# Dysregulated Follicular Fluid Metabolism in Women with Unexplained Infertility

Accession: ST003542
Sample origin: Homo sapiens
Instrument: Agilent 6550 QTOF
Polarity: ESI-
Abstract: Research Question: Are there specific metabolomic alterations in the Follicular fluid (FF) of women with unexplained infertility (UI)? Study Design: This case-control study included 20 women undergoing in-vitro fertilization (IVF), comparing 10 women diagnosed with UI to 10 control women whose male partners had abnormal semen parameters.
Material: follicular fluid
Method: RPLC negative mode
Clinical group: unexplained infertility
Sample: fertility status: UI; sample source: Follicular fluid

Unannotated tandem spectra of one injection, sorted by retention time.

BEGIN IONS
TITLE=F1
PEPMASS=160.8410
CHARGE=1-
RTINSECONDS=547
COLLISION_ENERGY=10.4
116.924 114
118.028 299
119.031 138
140.977 62
140.998 88
160.841 999
END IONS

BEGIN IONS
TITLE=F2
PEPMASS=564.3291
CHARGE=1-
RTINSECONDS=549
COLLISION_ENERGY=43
152.996 50
168.042 58
224.067 123
242.076 32
279.230 169
280.235 74
281.247 999
282.250 190
END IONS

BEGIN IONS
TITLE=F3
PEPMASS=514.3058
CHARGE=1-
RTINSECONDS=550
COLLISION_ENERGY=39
152.993 197
168.041 999
224.069 692
239.238 708
240.239 146
377.244 203
378.249 118
464.313 215
466.328 654
467.332 172
END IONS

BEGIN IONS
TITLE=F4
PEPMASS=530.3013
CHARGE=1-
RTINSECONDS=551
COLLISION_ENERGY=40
168.043 48
224.068 73
255.233 999
255.294 41
256.236 220
END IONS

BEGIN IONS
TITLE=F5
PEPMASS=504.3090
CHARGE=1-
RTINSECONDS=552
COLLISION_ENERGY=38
152.995 61
168.042 79
224.068 91
279.232 260
280.236 51
281.247 999
282.250 228
END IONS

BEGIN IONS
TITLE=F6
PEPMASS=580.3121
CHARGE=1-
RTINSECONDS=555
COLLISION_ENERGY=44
152.995 77
168.040 163
205.192 85
224.068 189
303.232 137
305.247 999
306.251 400
307.219 78
307.261 342
308.268 71
END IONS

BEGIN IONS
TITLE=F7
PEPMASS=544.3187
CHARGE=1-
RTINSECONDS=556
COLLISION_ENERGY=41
152.995 33
168.038 45
224.063 53
269.247 999
270.252 214
492.345 54
END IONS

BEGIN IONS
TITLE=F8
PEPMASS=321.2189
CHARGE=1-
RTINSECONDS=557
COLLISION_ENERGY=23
155.042 243
183.011 589
209.096 323
254.985 286
264.990 233
265.145 256
272.989 200
284.987 241
302.983 371
321.214 999
END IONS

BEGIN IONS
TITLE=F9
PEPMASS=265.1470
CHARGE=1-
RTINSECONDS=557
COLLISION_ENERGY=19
123.005 95
142.993 169
147.004 77
162.985 91
168.986 78
178.965 84
178.989 117
204.993 145
225.985 111
265.147 999
END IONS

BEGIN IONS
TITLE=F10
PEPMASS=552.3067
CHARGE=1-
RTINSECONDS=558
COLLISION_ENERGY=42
152.995 47
168.042 69
224.068 148
242.079 30
279.231 557
280.234 94
281.247 999
END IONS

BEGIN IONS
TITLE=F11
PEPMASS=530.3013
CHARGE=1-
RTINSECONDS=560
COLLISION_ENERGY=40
152.996 33
168.041 40
224.068 88
242.077 31
255.233 999
256.236 202
END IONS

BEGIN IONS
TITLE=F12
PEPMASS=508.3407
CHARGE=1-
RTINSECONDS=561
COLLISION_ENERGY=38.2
152.994 43
168.041 32
224.067 91
242.079 31
283.203 38
283.263 999
284.266 205
END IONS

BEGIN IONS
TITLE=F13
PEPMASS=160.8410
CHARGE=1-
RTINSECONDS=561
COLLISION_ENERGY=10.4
118.026 194
135.026 152
159.005 24
160.838 999
END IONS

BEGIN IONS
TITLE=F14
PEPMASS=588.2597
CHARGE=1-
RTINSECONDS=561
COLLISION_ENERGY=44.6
182.998 273
254.767 251
255.234 999
256.236 278
269.240 389
303.231 330
305.248 384
336.988 452
340.984 441
426.982 273
END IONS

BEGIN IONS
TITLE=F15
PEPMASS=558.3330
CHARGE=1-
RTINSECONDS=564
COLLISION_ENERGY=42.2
168.042 33
224.068 100
281.225 35
281.248 131
282.250 37
283.264 999
284.266 197
END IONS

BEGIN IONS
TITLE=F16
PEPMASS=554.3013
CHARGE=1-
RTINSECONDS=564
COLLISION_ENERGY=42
152.994 33
168.042 59
224.068 139
242.080 42
279.232 172
281.248 999
282.250 162
283.264 447
END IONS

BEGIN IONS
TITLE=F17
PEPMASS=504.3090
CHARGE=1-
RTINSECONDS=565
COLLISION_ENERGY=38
152.995 79
168.042 113
224.068 172
242.082 54
279.231 161
280.234 36
281.247 999
282.250 257
283.263 707
END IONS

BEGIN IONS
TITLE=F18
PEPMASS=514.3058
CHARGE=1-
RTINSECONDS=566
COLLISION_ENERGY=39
152.995 197
168.042 999
224.068 559
239.237 467
240.240 141
377.246 364
464.312 248
465.311 119
466.329 810
467.334 282
END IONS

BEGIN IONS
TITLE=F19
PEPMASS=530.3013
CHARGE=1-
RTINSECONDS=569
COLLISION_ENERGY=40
152.994 32
168.043 33
224.068 123
255.233 999
256.235 206
END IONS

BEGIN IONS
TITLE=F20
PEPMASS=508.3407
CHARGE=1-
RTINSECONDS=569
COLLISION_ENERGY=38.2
224.068 73
283.263 999
284.267 201
END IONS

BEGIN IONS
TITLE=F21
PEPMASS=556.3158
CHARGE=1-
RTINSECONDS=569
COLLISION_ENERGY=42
152.993 31
168.042 38
224.068 98
281.248 183
282.251 44
283.264 999
284.266 179
END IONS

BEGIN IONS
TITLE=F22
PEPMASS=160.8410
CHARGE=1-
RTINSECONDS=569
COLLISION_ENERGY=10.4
116.904 68
118.029 152
122.007 157
143.860 155
160.842 999
END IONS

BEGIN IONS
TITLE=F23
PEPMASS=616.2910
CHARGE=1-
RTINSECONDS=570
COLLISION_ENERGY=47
142.931 437
152.993 370
170.888 670
224.069 315
241.007 349
283.263 999
355.997 309
360.982 353
364.982 309
376.947 302
END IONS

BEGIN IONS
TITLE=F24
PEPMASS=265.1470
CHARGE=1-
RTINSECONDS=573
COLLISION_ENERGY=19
146.863 111
154.989 147
194.983 117
216.982 201
218.986 145
226.991 128
238.996 120
244.986 122
248.995 127
265.146 999
END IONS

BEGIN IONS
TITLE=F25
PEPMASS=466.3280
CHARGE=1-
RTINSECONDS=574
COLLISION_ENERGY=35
122.979 187
140.012 410
168.040 999
264.992 196
276.987 210
278.983 306
304.989 163
359.976 186
377.247 439
466.328 560
END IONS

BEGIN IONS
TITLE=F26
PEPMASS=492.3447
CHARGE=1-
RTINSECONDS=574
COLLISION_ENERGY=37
152.998 165
162.838 519
168.042 593
224.067 176
264.988 148
269.247 999
270.252 259
285.994 185
403.262 372
492.347 565
END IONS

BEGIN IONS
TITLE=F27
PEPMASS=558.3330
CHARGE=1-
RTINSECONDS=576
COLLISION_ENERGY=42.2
168.042 51
224.069 75
283.265 999
284.268 225
END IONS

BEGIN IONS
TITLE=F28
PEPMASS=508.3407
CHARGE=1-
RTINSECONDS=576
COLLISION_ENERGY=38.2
152.995 50
168.041 34
224.069 77
283.263 999
284.266 177
END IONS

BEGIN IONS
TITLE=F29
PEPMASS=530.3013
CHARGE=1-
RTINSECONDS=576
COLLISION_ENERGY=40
152.994 30
168.042 54
224.068 99
255.232 999
256.236 169
END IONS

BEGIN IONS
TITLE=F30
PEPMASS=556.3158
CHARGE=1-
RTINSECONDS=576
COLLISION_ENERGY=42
168.042 33
224.068 108
281.247 43
283.264 999
284.266 160
END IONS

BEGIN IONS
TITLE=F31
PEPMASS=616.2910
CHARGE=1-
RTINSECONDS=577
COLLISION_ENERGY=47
152.997 291
154.898 256
283.246 513
283.263 999
284.012 256
325.184 266
351.008 271
374.981 293
443.955 359
519.988 313
END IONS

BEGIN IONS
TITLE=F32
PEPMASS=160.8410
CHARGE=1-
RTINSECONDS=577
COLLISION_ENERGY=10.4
118.021 196
120.642 74
160.842 999
END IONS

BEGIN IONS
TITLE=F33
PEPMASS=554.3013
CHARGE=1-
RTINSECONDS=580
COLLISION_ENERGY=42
168.042 39
224.068 99
279.231 63
281.247 107
283.263 999
END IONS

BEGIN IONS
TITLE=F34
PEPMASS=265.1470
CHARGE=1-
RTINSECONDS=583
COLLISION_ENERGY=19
147.004 137
176.980 78
178.993 179
184.996 84
199.000 92
216.990 349
239.166 107
244.990 87
249.000 168
265.148 999
END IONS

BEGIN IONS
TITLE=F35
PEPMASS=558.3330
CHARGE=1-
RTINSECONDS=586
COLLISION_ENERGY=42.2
152.996 37
168.043 33
224.069 57
283.264 999
284.267 234
END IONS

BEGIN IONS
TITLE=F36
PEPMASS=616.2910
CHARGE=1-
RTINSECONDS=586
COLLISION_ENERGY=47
116.987 323
204.988 322
239.109 375
240.981 314
283.261 999
303.233 338
318.976 355
402.981 307
439.004 412
445.938 311
END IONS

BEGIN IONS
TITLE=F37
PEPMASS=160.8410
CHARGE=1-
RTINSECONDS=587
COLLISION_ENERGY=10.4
160.808 111
160.840 999
END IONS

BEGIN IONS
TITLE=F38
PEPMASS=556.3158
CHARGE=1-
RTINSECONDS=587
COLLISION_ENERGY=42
168.042 38
224.068 85
283.264 999
284.267 183
END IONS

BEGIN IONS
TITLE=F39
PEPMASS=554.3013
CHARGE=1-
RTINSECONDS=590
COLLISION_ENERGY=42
152.995 31
168.042 33
224.067 102
279.232 83
281.248 84
283.263 999
END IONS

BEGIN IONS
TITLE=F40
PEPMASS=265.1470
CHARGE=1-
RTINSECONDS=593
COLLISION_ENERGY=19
112.987 81
121.023 75
136.983 84
148.991 93
178.988 85
216.985 130
227.001 81
246.999 110
248.992 91
265.146 999
END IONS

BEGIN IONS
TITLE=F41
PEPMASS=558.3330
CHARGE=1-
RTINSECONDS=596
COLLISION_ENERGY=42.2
168.042 37
224.069 110
283.264 999
284.268 179
END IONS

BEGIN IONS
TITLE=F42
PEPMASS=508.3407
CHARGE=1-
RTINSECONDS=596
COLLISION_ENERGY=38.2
152.993 37
168.039 81
224.067 89
283.263 999
284.265 219
END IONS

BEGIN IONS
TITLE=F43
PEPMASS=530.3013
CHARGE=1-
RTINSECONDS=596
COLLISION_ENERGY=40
152.995 48
168.040 37
224.068 76
242.080 45
255.232 999
256.235 160
END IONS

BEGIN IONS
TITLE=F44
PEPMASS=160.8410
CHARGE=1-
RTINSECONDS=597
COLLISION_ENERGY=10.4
118.013 204
118.029 353
129.020 48
140.981 84
160.837 999
END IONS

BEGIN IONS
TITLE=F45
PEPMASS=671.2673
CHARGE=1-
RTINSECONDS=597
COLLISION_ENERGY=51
126.965 456
146.866 598
148.865 999
266.976 443
274.994 424
278.988 673
371.979 422
376.979 620
440.104 507
504.949 440
END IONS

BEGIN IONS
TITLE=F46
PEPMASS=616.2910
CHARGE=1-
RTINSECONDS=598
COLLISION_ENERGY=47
204.987 651
266.987 999
283.261 912
340.992 572
347.015 517
351.995 587
384.036 763
407.994 522
410.984 816
427.005 653
END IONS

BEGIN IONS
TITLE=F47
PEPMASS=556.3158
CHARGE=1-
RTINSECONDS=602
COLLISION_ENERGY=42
168.042 31
224.067 99
281.247 59
283.263 999
284.267 166
END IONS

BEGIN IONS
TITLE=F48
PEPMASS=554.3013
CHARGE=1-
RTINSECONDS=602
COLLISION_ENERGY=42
152.993 54
168.041 107
224.067 134
279.232 365
280.234 80
281.247 268
282.250 48
283.263 999
END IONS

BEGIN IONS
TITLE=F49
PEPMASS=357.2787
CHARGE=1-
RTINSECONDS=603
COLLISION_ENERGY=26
178.993 530
189.009 391
250.998 460
290.984 999
316.144 509
317.018 467
318.972 504
338.986 669
340.983 681
341.000 383
END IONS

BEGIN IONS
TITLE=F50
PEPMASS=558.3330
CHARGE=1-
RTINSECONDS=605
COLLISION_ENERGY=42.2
168.038 35
224.068 133
242.078 32
283.263 999
284.268 236
END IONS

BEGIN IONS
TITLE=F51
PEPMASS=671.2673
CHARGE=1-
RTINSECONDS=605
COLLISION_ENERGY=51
170.988 738
205.157 869
268.996 970
286.991 827
294.016 879
350.956 999
365.979 795
405.011 818
473.279 837
617.452 702
END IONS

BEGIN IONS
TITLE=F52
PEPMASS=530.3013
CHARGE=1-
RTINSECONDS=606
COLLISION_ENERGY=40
168.042 58
224.067 92
255.232 999
256.235 199
END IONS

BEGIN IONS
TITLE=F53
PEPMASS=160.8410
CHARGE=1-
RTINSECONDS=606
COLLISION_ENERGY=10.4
129.868 81
143.860 50
160.839 999
END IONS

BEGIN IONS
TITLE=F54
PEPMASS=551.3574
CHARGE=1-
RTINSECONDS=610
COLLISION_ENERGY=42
102.998 53
113.020 93
115.005 69
168.038 78
224.066 118
272.225 45
279.232 999
280.236 83
375.325 473
376.328 125
END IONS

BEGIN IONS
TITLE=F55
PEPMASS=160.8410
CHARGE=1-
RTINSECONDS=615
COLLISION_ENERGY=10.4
120.918 999
END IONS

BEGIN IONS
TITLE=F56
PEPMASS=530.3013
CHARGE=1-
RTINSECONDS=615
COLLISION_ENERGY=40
152.995 41
168.043 41
224.068 148
255.231 999
256.234 207
END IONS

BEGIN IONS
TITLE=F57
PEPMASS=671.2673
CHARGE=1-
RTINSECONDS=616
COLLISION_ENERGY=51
130.886 684
154.898 596
192.994 559
204.977 726
225.156 699
242.991 562
254.980 676
345.965 999
392.995 648
398.979 582
END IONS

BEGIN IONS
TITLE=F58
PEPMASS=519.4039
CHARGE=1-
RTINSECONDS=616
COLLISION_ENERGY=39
162.838 746
195.175 476
196.035 722
249.185 546
267.198 533
297.237 672
347.332 634
403.321 999
503.363 620
503.405 741
END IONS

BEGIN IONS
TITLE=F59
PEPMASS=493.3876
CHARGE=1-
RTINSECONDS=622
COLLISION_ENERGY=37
144.866 165
197.157 240
215.166 157
225.219 999
226.225 462
239.164 238
271.226 839
272.228 164
279.231 211
297.241 270
END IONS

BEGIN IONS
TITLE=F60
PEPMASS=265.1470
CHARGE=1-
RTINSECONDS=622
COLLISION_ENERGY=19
116.994 140
121.028 144
124.976 122
132.988 203
164.990 159
178.993 147
179.985 128
216.986 346
244.988 244
265.143 999
END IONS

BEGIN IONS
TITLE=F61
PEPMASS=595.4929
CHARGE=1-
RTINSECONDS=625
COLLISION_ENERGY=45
171.100 368
279.231 999
280.232 258
297.242 879
313.237 578
315.252 855
316.253 242
577.482 555
578.488 429
595.489 487
END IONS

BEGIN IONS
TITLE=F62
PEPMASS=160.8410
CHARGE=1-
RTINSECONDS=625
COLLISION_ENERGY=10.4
104.024 131
118.025 164
119.907 318
140.996 144
160.840 999
END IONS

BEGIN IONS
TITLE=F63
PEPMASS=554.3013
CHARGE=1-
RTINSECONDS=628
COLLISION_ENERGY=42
168.042 48
224.067 210
251.233 53
279.232 999
280.234 222
281.247 709
282.250 79
283.262 348
463.415 293
481.422 118
END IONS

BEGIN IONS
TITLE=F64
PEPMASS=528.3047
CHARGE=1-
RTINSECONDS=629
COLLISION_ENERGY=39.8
152.994 30
168.042 34
224.068 92
242.076 30
255.231 999
256.235 163
END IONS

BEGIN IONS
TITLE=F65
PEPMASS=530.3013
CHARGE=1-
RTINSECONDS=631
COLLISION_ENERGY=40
168.040 49
224.067 57
255.231 999
256.235 186
513.422 40
END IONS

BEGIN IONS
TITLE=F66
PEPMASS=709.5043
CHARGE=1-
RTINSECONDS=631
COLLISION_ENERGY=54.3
168.042 999
169.045 81
END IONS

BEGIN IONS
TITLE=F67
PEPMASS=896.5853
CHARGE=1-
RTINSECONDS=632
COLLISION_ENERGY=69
101.022 999
113.007 337
113.022 453
131.034 224
135.007 239
161.043 236
268.994 291
280.263 413
316.984 209
378.969 234
END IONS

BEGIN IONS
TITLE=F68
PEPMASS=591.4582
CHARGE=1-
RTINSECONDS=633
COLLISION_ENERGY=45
160.840 128
162.838 999
164.835 202
277.214 140
279.231 287
295.227 207
297.242 399
313.239 160
315.251 309
575.465 141
END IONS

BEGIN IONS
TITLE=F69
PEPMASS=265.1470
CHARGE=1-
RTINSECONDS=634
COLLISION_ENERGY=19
136.992 245
147.006 109
151.001 95
178.993 246
185.877 166
216.952 148
216.977 146
246.997 105
248.992 129
265.147 999
END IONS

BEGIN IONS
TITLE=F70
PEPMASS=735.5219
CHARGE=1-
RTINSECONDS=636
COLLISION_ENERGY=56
168.042 999
169.047 41
END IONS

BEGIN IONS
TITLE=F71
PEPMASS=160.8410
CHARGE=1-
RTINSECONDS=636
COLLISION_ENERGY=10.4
160.840 999
END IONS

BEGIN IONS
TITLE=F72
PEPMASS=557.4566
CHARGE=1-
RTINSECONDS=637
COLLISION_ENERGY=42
279.234 108
283.262 999
284.267 187
495.451 188
496.456 140
497.472 118
539.445 319
540.450 204
541.461 126
557.453 146
END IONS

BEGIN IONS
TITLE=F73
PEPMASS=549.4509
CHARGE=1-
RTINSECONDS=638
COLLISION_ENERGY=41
225.222 368
253.215 165
271.226 999
279.229 422
295.228 280
297.242 420
507.473 272
508.470 201
533.452 284
534.460 197
END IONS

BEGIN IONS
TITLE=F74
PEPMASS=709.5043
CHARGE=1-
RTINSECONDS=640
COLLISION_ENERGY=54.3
168.042 999
169.045 50
659.514 44
END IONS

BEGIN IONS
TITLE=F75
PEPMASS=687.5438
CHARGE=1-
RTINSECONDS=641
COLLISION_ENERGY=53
168.042 999
169.045 101
170.982 33
END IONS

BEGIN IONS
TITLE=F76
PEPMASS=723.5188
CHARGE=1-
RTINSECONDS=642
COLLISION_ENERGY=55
168.042 999
170.047 51
673.529 35
674.531 33
END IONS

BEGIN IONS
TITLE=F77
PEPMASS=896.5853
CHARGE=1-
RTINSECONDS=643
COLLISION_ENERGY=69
101.023 999
108.980 442
113.022 658
180.987 490
197.774 412
378.996 476
443.003 420
496.985 509
500.968 413
501.990 420
END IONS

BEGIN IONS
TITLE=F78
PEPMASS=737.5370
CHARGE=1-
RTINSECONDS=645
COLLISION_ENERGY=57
168.043 999
169.045 55
END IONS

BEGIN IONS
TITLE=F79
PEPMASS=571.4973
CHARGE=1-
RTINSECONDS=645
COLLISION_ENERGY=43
127.109 999
184.986 621
276.986 659
281.239 700
295.216 851
306.968 634
307.689 758
312.969 724
326.979 700
344.986 663
END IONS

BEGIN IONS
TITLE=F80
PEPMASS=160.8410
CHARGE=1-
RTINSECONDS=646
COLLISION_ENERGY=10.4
118.025 397
119.005 319
160.843 999
END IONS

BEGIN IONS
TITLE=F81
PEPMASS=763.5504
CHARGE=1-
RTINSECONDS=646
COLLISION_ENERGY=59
168.042 999
279.231 54
280.236 32
713.557 42
END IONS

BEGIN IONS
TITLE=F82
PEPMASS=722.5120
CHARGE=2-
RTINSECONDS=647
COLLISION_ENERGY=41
140.011 65
168.042 999
196.035 85
259.241 102
279.230 188
303.232 939
304.234 228
436.281 132
673.528 623
674.533 214
END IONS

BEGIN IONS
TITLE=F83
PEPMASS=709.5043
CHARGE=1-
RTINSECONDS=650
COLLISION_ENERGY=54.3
168.042 999
169.044 40
659.515 31
660.513 34
END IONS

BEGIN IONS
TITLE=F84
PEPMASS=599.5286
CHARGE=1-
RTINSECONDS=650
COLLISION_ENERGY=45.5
122.971 941
242.986 667
253.015 997
282.277 999
316.985 904
319.960 735
338.986 791
342.002 941
373.004 673
520.910 797
END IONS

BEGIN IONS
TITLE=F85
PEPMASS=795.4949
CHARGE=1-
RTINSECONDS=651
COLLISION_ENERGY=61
134.973 158
168.041 621
186.116 220
255.231 622
256.234 409
279.232 999
280.234 957
281.236 218
282.251 191
343.981 177
END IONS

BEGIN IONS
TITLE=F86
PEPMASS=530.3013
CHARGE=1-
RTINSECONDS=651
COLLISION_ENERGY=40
168.039 44
224.068 103
255.231 999
256.235 224
END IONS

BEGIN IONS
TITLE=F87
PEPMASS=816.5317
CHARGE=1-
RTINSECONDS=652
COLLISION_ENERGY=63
168.042 167
224.067 69
255.231 820
256.236 134
259.238 83
279.232 999
280.235 157
281.243 85
303.231 502
304.232 89
END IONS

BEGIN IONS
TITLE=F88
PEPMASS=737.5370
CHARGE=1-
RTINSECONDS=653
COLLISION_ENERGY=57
168.042 999
169.046 62
END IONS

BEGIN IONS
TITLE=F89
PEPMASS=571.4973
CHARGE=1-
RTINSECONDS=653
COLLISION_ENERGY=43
120.990 397
155.036 999
177.000 458
225.100 538
250.016 431
316.993 429
378.983 545
393.918 439
414.980 475
491.387 523
END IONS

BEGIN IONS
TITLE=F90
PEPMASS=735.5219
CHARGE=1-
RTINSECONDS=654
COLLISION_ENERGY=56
168.043 999
169.045 34
END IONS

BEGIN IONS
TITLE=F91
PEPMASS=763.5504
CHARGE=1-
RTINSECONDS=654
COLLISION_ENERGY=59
168.042 999
169.046 55
255.232 73
279.231 49
303.230 31
END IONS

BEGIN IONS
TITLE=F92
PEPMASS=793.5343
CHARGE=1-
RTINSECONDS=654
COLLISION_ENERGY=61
168.042 113
224.066 47
255.232 469
256.234 150
279.232 999
280.235 424
281.245 105
END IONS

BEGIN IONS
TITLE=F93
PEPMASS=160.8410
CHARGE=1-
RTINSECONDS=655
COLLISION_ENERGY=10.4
114.996 431
118.029 626
118.995 331
121.006 187
150.984 122
160.837 999
END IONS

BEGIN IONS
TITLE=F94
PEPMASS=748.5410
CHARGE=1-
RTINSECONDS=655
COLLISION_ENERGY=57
140.010 212
163.069 60
166.027 80
168.042 999
196.036 126
303.230 301
304.235 131
311.240 49
331.264 60
464.309 79
END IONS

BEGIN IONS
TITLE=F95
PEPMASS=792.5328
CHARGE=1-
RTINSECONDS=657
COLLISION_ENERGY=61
168.040 34
224.068 53
255.232 426
256.234 83
279.232 999
280.236 170
281.248 87
END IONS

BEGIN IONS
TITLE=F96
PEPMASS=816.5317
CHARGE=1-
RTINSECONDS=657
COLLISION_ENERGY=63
168.042 227
224.068 103
255.232 999
256.234 130
279.232 730
280.235 116
281.245 121
303.231 542
304.236 89
305.249 186
END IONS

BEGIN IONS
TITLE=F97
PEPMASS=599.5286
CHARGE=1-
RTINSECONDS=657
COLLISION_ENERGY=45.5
120.986 624
162.997 999
214.993 825
242.003 716
248.972 997
250.994 679
346.989 621
351.900 525
363.009 828
480.987 658
END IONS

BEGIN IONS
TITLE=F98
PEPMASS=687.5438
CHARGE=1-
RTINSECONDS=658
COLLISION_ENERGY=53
168.018 77
168.042 999
169.045 86
END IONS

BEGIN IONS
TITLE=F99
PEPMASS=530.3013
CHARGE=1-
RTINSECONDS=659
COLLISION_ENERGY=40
152.994 66
224.069 55
255.232 999
256.236 186
302.984 35
END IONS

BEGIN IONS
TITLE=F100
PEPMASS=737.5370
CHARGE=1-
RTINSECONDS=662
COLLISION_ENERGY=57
168.043 999
169.045 44
END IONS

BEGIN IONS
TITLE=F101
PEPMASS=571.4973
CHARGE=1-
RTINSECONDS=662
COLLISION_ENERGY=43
146.986 699
167.103 572
240.976 562
246.991 999
274.014 657
284.999 719
288.980 719
290.978 936
301.001 948
397.006 893
END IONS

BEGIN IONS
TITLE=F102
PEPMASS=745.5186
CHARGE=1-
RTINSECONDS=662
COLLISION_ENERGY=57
111.006 61
140.009 74
168.042 999
196.031 64
239.233 81
281.246 136
282.247 80
303.231 58
436.284 56
663.534 58
END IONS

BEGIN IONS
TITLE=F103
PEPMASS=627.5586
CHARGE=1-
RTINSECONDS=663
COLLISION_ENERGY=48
135.983 613
180.010 999
184.982 577
254.984 817
358.990 668
402.918 680
402.975 686
418.962 545
478.873 625
520.944 567
END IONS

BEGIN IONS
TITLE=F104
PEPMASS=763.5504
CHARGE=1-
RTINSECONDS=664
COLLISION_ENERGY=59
168.042 999
169.046 31
255.232 141
279.229 34
283.263 48
303.231 109
END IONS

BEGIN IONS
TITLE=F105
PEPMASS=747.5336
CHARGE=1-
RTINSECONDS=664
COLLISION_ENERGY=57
140.008 150
168.012 134
168.042 999
196.035 185
259.243 74
267.268 196
303.179 79
303.232 449
329.245 74
464.314 90
END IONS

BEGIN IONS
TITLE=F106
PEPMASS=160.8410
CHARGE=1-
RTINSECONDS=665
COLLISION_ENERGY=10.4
114.996 217
116.991 346
142.998 314
160.841 999
END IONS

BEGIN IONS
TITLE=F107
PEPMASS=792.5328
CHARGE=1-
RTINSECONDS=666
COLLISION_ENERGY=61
168.042 67
224.069 57
255.233 458
256.236 59
279.233 999
280.236 179
281.248 227
END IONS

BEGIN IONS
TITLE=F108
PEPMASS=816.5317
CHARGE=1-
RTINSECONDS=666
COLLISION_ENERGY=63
168.042 227
224.067 120
255.233 999
256.234 189
279.231 673
280.237 77
281.247 271
303.232 419
304.233 82
305.246 210
END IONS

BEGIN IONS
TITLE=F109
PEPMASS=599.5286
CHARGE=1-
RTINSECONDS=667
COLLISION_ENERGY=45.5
127.000 947
140.993 648
204.993 591
216.989 902
278.959 643
325.238 999
339.929 591
404.920 659
412.984 701
426.939 699
END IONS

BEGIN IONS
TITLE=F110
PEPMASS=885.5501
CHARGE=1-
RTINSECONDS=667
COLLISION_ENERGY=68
152.993 370
167.108 66
223.002 68
241.011 538
259.022 66
283.262 999
284.267 234
303.230 269
304.232 89
305.243 66
END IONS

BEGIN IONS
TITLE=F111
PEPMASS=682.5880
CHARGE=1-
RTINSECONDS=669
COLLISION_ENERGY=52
112.083 625
168.042 999
261.009 641
263.115 496
269.989 494
343.011 537
372.026 508
397.976 504
428.979 519
438.982 654
END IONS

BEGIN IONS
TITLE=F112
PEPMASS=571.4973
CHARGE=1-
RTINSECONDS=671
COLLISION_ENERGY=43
136.886 822
193.009 999
231.003 947
278.949 765
286.990 822
295.003 738
310.957 862
313.068 885
328.989 758
501.972 856
END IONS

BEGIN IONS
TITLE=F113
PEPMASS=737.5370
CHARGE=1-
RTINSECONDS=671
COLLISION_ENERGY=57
168.043 999
169.047 78
279.233 36
687.546 32
END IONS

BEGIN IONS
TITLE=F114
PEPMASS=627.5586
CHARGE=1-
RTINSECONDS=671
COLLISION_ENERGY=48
126.099 999
146.969 848
153.100 603
165.092 804
320.985 487
326.958 543
331.002 566
352.977 498
365.014 589
387.969 503
END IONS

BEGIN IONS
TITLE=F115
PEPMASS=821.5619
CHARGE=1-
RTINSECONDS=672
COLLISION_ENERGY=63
152.996 45
168.042 254
279.232 999
279.267 48
280.235 450
281.217 44
281.247 183
282.251 111
283.262 394
284.266 191
END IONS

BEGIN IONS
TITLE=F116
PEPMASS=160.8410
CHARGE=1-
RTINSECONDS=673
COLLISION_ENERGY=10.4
113.007 101
114.996 328
118.029 448
119.014 59
142.993 66
160.842 999
END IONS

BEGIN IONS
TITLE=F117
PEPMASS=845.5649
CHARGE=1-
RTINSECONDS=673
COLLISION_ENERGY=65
168.041 999
224.067 100
255.232 73
279.232 146
283.263 721
284.267 288
303.233 325
304.233 175
305.248 212
306.250 98
END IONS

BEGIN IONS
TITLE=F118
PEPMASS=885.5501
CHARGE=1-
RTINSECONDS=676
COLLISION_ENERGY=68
152.994 318
223.000 98
241.011 571
242.009 38
259.020 85
283.262 999
284.265 210
303.232 350
304.238 77
305.248 58
END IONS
